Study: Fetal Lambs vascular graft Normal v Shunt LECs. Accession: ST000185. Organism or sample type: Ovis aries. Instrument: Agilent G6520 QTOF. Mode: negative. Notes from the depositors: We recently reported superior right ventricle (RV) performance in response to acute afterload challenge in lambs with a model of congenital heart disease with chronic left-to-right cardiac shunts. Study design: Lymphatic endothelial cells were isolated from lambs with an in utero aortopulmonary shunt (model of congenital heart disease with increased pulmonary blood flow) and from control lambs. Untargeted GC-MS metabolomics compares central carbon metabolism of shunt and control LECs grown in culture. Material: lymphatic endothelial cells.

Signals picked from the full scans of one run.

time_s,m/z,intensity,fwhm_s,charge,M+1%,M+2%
1610,218.925,1.0e3,36,-,-,-
1610,161.004,9.7e2,17,-,-,-
1610,302.985,9.3e2,10,-,-,-
1610,1176.233,9.3e2,30,-,-,-
1610,174.058,9.0e2,42,-,-,-
1610,280.235,8.4e2,27,-,-,-
1610,325.187,8.0e2,16,-,-,-
1611,581.369,1.5e3,44,-,-,-
1612,581.363,1.6e3,15,1,30,-
1612,171.137,1.4e3,33,-,-,-
1612,607.383,1.2e3,29,1,41,-
1612,435.279,8.3e2,19,-,-,-
1613,444.969,1.6e3,8,-,-,-
1613,494.955,1.4e3,12,-,-,-
1613,430.970,1.3e3,11,-,-,-
1613,461.294,1.1e3,16,-,-,-
1613,323.008,7.9e2,35,-,-,-
1614,459.301,1.3e3,19,-,-,-
1614,249.976,1.3e3,5,-,-,-
1614,275.219,1.0e3,33,-,-,-
1614,236.175,9.8e2,12,-,-,-
1614,978.974,7.8e2,40,-,-,-
1615,390.253,1.4e3,36,-,-,-
1615,449.291,1.1e3,32,-,-,-
1615,440.856,1.0e3,29,-,-,-
1615,544.960,7.8e2,10,-,-,-
1617,416.268,1.4e3,41,-,-,-
1617,201.025,1.3e3,12,-,-,-
1617,193.032,1.3e3,7,-,-,-
1617,278.941,1.0e3,11,-,-,-
1617,250.018,8.0e2,25,-,-,-
1618,410.858,1.4e3,5,-,-,-
1618,517.086,1.0e3,10,-,-,-
1618,208.010,7.8e2,15,-,-,-
1619,249.156,9.3e2,9,-,-,-
1620,330.987,1.3e3,13,-,-,-
1621,297.151,1.2e3,15,-,-,-
1621,233.042,1.1e3,12,-,-,-
1621,241.216,1.1e3,40,-,-,-
1621,443.257,8.7e2,41,-,-,-
1621,417.251,8.1e2,17,-,-,-
1622,436.860,1.4e3,5,-,-,-
1622,1176.233,1.0e3,28,-,-,-
1622,485.139,9.0e2,12,-,-,-
1622,406.862,9.0e2,32,-,-,-
1623,408.859,1.2e3,12,-,-,-
1623,473.274,1.1e3,25,-,-,-
1623,339.200,9.5e2,53,-,-,-
1623,129.091,8.0e2,24,-,-,-
1624,280.978,9.8e2,10,-,-,-
1625,285.047,1.1e3,55,-,-,-
1625,342.961,8.4e2,21,-,-,-
1625,285.105,7.9e2,8,-,-,-
1627,286.909,1.6e3,21,-,-,-
1627,284.267,1.4e3,43,-,-,-
1628,256.898,1.1e3,70,-,-,-
1628,473.265,9.3e2,9,-,-,-
1629,249.156,8.5e2,7,-,-,-
1630,305.219,9.5e2,20,-,-,-
1630,247.053,8.4e2,46,-,-,-
1630,434.876,8.1e2,9,-,-,-
1631,233.046,1.1e3,14,-,-,-
1631,443.257,9.2e2,5,-,-,-
1632,396.216,9.9e2,22,-,-,-
1632,969.001,8.4e2,30,-,-,-
1633,412.836,1.5e3,9,-,-,-
1633,294.890,1.2e3,10,-,-,-
1633,253.024,8.7e2,9,-,-,-
1633,171.102,8.3e2,27,-,-,-
1633,430.835,8.0e2,31,-,-,-
1633,380.976,7.6e2,11,-,-,-
1634,210.930,1.0e3,33,-,-,-
1635,410.853,1.5e3,48,-,-,-
1635,216.922,1.1e3,9,-,-,-
1636,192.884,1.6e3,51,-,-,-
1636,288.910,1.1e3,30,-,-,-
1636,138.938,9.9e2,20,-,-,-
1636,485.269,8.4e2,35,-,-,-
1636,449.285,7.7e2,27,-,-,-
1637,297.153,8.8e2,15,-,-,-
1637,319.229,8.8e2,41,-,-,-
1637,338.895,8.2e2,31,-,-,-
1638,196.887,1.3e3,17,-,-,-
1638,390.248,9.3e2,31,-,-,-
1638,161.001,8.1e2,17,-,-,-
1638,442.858,7.8e2,28,-,-,-
1638,460.901,7.7e2,30,-,-,-
1640,282.249,1.4e3,8,-,-,-
1640,350.838,8.2e2,16,-,-,-
1641,436.860,1.3e3,22,-,-,-
1641,407.275,8.6e2,5,-,-,-
1641,984.991,7.8e2,53,-,-,-
1641,230.986,7.7e2,18,-,-,-
1641,406.864,7.6e2,22,-,-,-
1641,158.919,7.6e2,38,-,-,-
1643,443.253,8.2e2,9,-,-,-
1644,233.042,1.3e3,40,-,-,-
1644,243.966,1.0e3,43,-,-,-
1645,605.999,1.4e3,30,-,-,-
1645,473.847,9.8e2,27,-,-,-
